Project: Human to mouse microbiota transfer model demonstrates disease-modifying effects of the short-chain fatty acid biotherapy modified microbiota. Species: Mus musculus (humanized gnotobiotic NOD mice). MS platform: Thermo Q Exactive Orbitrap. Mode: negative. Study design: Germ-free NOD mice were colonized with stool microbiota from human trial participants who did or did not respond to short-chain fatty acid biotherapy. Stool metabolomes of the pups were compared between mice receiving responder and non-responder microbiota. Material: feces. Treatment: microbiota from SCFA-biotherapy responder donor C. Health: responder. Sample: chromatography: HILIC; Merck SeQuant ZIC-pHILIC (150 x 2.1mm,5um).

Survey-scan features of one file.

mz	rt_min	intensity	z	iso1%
335.0605	9.36	8.3e5	-	-
239.1034	9.36	3.6e5	-	-
261.0872	9.36	2.6e5	-	-
338.0896	9.36	2.5e5	-	-
407.1557	9.36	2.4e5	-	-
282.0613	9.36	2.3e5	-	-
170.0935	9.36	2.2e5	-	-
384.1301	9.37	2.4e5	-	-
188.0000	9.37	2.4e5	-	-
199.0611	9.39	2.5e6	1	12
214.0356	9.39	4.3e5	-	-
453.1005	9.39	3.9e5	-	-
273.0615	9.40	1.3e6	-	-
371.0767	9.40	9.1e5	-	-
112.9714	9.40	4.0e5	-	-
123.0562	9.40	3.2e5	-	-
407.1129	9.40	2.8e5	-	-
305.1163	9.40	2.5e5	-	-
227.1147	9.40	2.4e5	-	-
175.0611	9.42	7.4e5	-	-
225.0406	9.42	5.5e5	-	-
563.3108	9.42	4.4e5	-	-
370.1140	9.42	3.1e5	-	-
242.0249	9.42	2.8e5	-	-
252.0990	9.42	2.6e5	-	-
191.0205	9.42	2.3e5	-	-
399.0817	9.43	1.4e6	2	38
213.0515	9.43	8.1e5	-	-
316.0339	9.43	6.2e5	1	25
319.1412	9.43	3.3e5	-	-
395.0071	9.43	3.1e5	-	-
332.0774	9.45	1.7e6	1	19
799.1711	9.45	5.6e5	1	43
103.0399	9.45	4.2e5	-	-
173.0930	9.45	3.2e5	-	-
281.1138	9.45	3.1e5	-	-
182.0945	9.45	2.4e5	-	-
126.0195	9.46	1.7e6	-	-
204.0511	9.46	1.4e6	-	-
213.0880	9.46	8.8e5	-	-
275.0714	9.46	7.4e5	-	-
101.0242	9.46	7.0e5	-	-
358.1133	9.46	4.6e5	-	-
223.1085	9.46	4.0e5	-	-
144.1029	9.46	2.5e5	-	-
267.0471	9.48	1.1e6	-	-
249.0407	9.48	2.3e5	-	-
386.1089	9.49	8.0e5	-	-
240.0278	9.49	7.8e5	-	-
201.0515	9.49	5.7e5	-	-
292.1403	9.49	5.5e5	-	-
384.1296	9.49	2.5e5	-	-
323.1370	9.51	1.7e6	-	-
135.0450	9.51	9.4e5	-	-
123.0450	9.51	7.4e5	-	-
285.0614	9.51	6.3e5	-	-
221.0455	9.51	5.7e5	-	-
282.1097	9.51	5.0e5	-	-
153.0376	9.51	4.0e5	-	-
201.0226	9.51	4.0e5	-	-
428.0849	9.51	4.0e5	2	69
249.0981	9.51	3.6e5	-	-
181.0372	9.51	3.5e5	-	-
381.1305	9.51	2.9e5	-	-
356.0985	9.51	2.7e5	-	-
164.0352	9.51	2.6e5	-	-
857.1751	9.51	2.5e5	-	-
334.1405	9.51	2.4e5	-	-
181.0720	9.51	2.2e5	-	-
372.1884	9.51	2.2e5	-	-
246.0980	9.52	1.8e6	-	-
208.0283	9.52	1.3e6	-	-
107.0501	9.52	4.5e5	-	-
313.0921	9.52	3.8e5	-	-
368.1204	9.52	2.6e5	-	-
183.0660	9.54	2.6e6	-	-
827.1671	9.54	7.3e5	-	-
110.0246	9.54	4.8e5	-	-
252.0537	9.54	3.3e5	-	-
348.0933	9.54	2.8e5	-	-
392.1457	9.54	2.8e5	-	-
267.0986	9.54	2.2e5	-	-
164.0577	9.55	1.8e6	-	-
413.0801	9.55	1.7e6	2	41
403.1718	9.55	1.5e6	1	20
176.0563	9.55	9.6e5	-	-
173.0647	9.55	7.4e5	-	-
163.0399	9.55	7.0e5	-	-
276.0502	9.55	6.8e5	-	-
203.0325	9.55	5.0e5	-	-
157.0140	9.55	3.0e5	-	-
214.1194	9.55	2.9e5	-	-
164.5494	9.55	2.6e5	-	-
222.0882	9.55	2.4e5	-	-
178.0178	9.57	3.4e5	-	-
280.0820	9.57	2.9e5	-	-
271.1302	9.57	2.8e5	-	-
279.0179	9.57	2.7e5	-	-
181.0621	9.58	2.8e5	-	-
324.1392	9.58	2.8e5	-	-
203.1037	9.58	2.7e5	-	-
117.0556	9.60	1.8e6	-	-
164.0479	9.60	1.0e6	-	-
187.0247	9.60	7.3e5	-	-
828.1695	9.60	3.0e5	-	-
127.0511	9.60	3.0e5	-	-
279.1347	9.60	2.5e5	-	-
374.1449	9.60	2.2e5	-	-
182.0945	9.60	2.2e5	-	-
187.0722	9.61	9.3e5	-	-
226.4030	9.61	4.6e5	-	-
351.1557	9.61	3.3e5	-	-
681.2213	9.61	2.4e5	-	-
434.1667	9.61	2.4e5	-	-
133.0505	9.63	2.2e6	-	-
204.0875	9.63	2.1e6	-	-
307.1296	9.63	1.3e6	-	-
302.0877	9.63	8.6e5	-	-
283.5657	9.63	7.1e5	-	-
206.0127	9.63	6.8e5	-	-
273.0883	9.63	6.6e5	-	-
233.0124	9.63	3.8e5	-	-
180.9812	9.63	3.7e5	-	-
252.0875	9.63	3.3e5	-	-
157.0617	9.63	3.0e5	-	-
189.0333	9.63	2.8e5	-	-
160.0614	9.65	1.6e6	-	-
177.0403	9.65	9.6e5	-	-
340.1061	9.65	8.0e5	2	37
266.0664	9.65	6.1e5	-	-
229.0980	9.65	5.5e5	-	-
236.0675	9.65	2.7e5	-	-
338.0889	9.65	2.5e5	-	-
185.0577	9.65	2.2e5	-	-
568.1379	9.66	8.6e5	-	-
234.0982	9.66	8.3e5	-	-
142.0872	9.66	8.2e5	-	-
139.0511	9.66	5.3e5	-	-
246.0614	9.66	3.9e5	-	-
539.1398	9.66	2.8e5	-	-
193.0505	9.66	2.4e5	-	-
264.0873	9.66	2.3e5	-	-
342.1321	9.66	2.3e5	-	-
210.0882	9.66	2.3e5	-	-
211.0280	9.68	7.0e5	-	-
110.9579	9.68	4.0e5	-	-
191.0197	9.68	3.6e5	-	-
414.0841	9.68	3.4e5	-	-
308.1334	9.68	2.8e5	-	-
100.0039	9.68	2.6e5	-	-
322.0926	9.68	2.5e5	-	-
310.1772	9.68	2.3e5	-	-
191.0018	9.69	1.1e6	-	-
368.1459	9.69	3.0e5	-	-
354.1189	9.69	2.7e5	-	-
317.1032	9.69	2.4e5	-	-
567.1346	9.71	2.6e6	-	-
245.0933	9.71	2.6e6	-	-
245.0668	9.71	1.2e6	-	-
236.0564	9.71	1.0e6	-	-
342.1668	9.71	9.2e5	1	23
449.1300	9.71	4.1e5	-	-
220.0364	9.71	3.5e5	-	-
256.1189	9.71	3.4e5	-	-
290.0679	9.71	2.8e5	-	-
325.1402	9.71	2.6e5	-	-
342.1186	9.71	2.3e5	-	-
231.1236	9.72	5.8e5	-	-
184.0250	9.72	3.8e5	-	-
220.0633	9.74	2.6e5	-	-
201.0879	9.74	2.6e5	-	-
328.1032	9.74	2.5e5	-	-
370.1449	9.74	2.2e5	-	-
176.9861	9.75	1.0e6	-	-
143.0348	9.75	9.6e5	-	-
198.0881	9.75	4.6e5	-	-
170.0457	9.77	3.7e5	-	-
162.0771	9.77	2.2e5	-	-
254.1024	9.78	6.1e5	-	-
523.2507	9.78	2.9e5	-	-
342.0791	9.78	2.5e5	-	-
258.0514	9.80	1.9e6	1	14
375.1198	9.80	5.5e5	-	-
262.0578	9.80	4.6e5	-	-
156.0301	9.80	3.3e5	-	-
398.0744	9.81	2.0e6	2	43
220.0824	9.81	1.1e6	-	-
181.0176	9.81	4.9e5	-	-
193.0175	9.81	4.7e5	-	-
305.1606	9.81	3.8e5	-	-
271.0459	9.81	3.3e5	-	-
498.1347	9.81	2.9e5	-	-
273.1341	9.81	2.4e5	-	-
200.0563	9.83	1.6e6	1	10
460.1205	9.83	8.3e5	-	-
282.0287	9.83	3.2e5	-	-
324.0227	9.83	2.9e5	-	-
147.0572	9.83	2.7e5	-	-
797.1564	9.84	7.7e5	1	44
416.1306	9.84	3.5e5	-	-
